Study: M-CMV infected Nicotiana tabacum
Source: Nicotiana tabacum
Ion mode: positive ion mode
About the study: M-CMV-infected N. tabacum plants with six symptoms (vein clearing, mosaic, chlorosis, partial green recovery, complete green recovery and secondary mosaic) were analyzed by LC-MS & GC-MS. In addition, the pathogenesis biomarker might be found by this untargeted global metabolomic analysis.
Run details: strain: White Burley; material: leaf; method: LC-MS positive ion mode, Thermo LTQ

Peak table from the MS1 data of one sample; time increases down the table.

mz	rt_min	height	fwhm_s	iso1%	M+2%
482.2	3.59	2.1e4	5	-	-
713.5	3.59	1.7e4	4	-	-
483.2	3.59	1.7e4	15	-	-
861.4	3.59	1.6e4	2	-	-
293.3	3.59	1.6e4	3	-	-
233.0	3.60	7.8e4	3	-	-
316.1	3.60	7.3e4	2	-	-
612.0	3.60	6.9e4	3	54	25
595.2	3.60	6.9e4	2	-	-
596.1	3.60	4.9e4	2	-	-
579.2	3.60	4.2e4	2	-	-
220.2	3.60	3.9e4	4	-	-
517.1	3.60	3.4e4	2	-	-
598.2	3.60	3.2e4	2	-	-
416.3	3.60	3.1e4	2	-	-
760.2	3.60	2.6e4	3	-	-
268.1	3.60	2.5e4	2	-	-
407.8	3.60	2.5e4	2	-	-
340.1	3.60	2.5e4	4	-	-
423.4	3.60	2.3e4	3	-	-
398.4	3.60	2.1e4	2	-	-
254.1	3.60	2.1e4	3	-	-
624.5	3.60	1.9e4	3	-	-
515.0	3.60	1.9e4	2	-	-
516.2	3.60	1.8e4	5	-	-
700.8	3.60	1.8e4	1	-	-
564.5	3.60	1.7e4	4	-	-
540.3	3.60	1.7e4	2	-	-
369.1	3.60	1.5e4	4	-	-
619.4	3.60	1.5e4	2	-	-
583.4	3.60	1.5e4	5	-	-
82.8	3.60	6.6e4	2	-	-
165.2	3.60	6.4e4	2	-	-
611.2	3.60	6.4e4	2	-	-
415.2	3.60	5.9e4	2	-	-
332.2	3.60	4.6e4	3	-	-
235.0	3.60	4.0e4	3	-	-
375.3	3.60	4.0e4	2	-	-
240.0	3.60	3.7e4	2	-	-
457.2	3.60	3.6e4	2	47	-
358.5	3.60	3.6e4	2	-	-
610.2	3.60	3.3e4	3	-	-
314.6	3.60	3.1e4	3	-	-
337.3	3.60	3.1e4	2	-	-
370.2	3.60	2.9e4	2	-	-
364.2	3.60	2.9e4	3	-	-
616.2	3.60	2.7e4	4	46	-
405.1	3.60	2.7e4	3	-	-
313.2	3.60	2.7e4	5	-	-
503.6	3.60	2.0e4	6	-	-
819.5	3.60	2.0e4	2	-	-
565.4	3.60	2.0e4	4	-	-
399.2	3.60	2.0e4	3	-	-
718.9	3.60	2.0e4	2	-	-
676.6	3.60	1.8e4	3	42	-
429.3	3.60	1.8e4	5	-	-
629.2	3.60	1.7e4	2	-	-
744.7	3.60	1.7e4	4	-	-
365.3	3.60	1.6e4	5	-	-
442.3	3.60	1.6e4	2	-	-
913.3	3.60	1.5e4	2	-	-
420.5	3.60	1.5e4	7	-	-
311.2	3.60	1.5e4	9	-	-
550.4	3.60	1.4e4	3	-	-
152.2	3.61	7.9e4	4	-	-
413.2	3.61	7.4e4	3	33	-
331.4	3.61	4.9e4	2	-	-
342.5	3.61	4.3e4	3	-	-
447.1	3.61	4.3e4	4	-	-
520.4	3.61	4.2e4	2	40	-
323.1	3.61	4.2e4	2	24	-
448.2	3.61	4.1e4	3	-	-
348.3	3.61	3.5e4	3	35	-
525.4	3.61	3.3e4	2	-	-
345.4	3.61	2.9e4	2	-	-
578.5	3.61	2.6e4	3	-	-
451.1	3.61	2.6e4	2	-	-
255.2	3.61	2.4e4	2	-	-
341.3	3.61	2.3e4	4	-	-
592.7	3.61	1.8e4	4	-	-
835.6	3.61	1.5e4	4	-	-
501.2	3.61	1.5e4	4	-	-
409.4	3.62	3.2e4	2	-	-
449.5	3.62	3.0e4	2	41	-
381.4	3.62	3.0e4	3	-	-
104.0	3.62	2.5e4	63	-	-
538.2	3.62	2.4e4	4	-	-
140.1	3.62	2.4e4	4	-	-
297.1	3.62	2.1e4	4	-	-
716.2	3.62	2.0e4	3	-	-
609.1	3.62	2.0e4	3	-	-
481.4	3.62	1.8e4	5	-	-
404.1	3.62	1.7e4	8	-	-
459.3	3.62	1.7e4	9	-	-
467.5	3.62	1.6e4	5	-	-
336.0	3.62	1.6e4	3	-	-
430.3	3.62	1.5e4	3	-	-
886.3	3.62	3.9e4	2	86	-
296.3	3.62	3.2e4	3	-	-
908.5	3.62	2.8e4	2	53	-
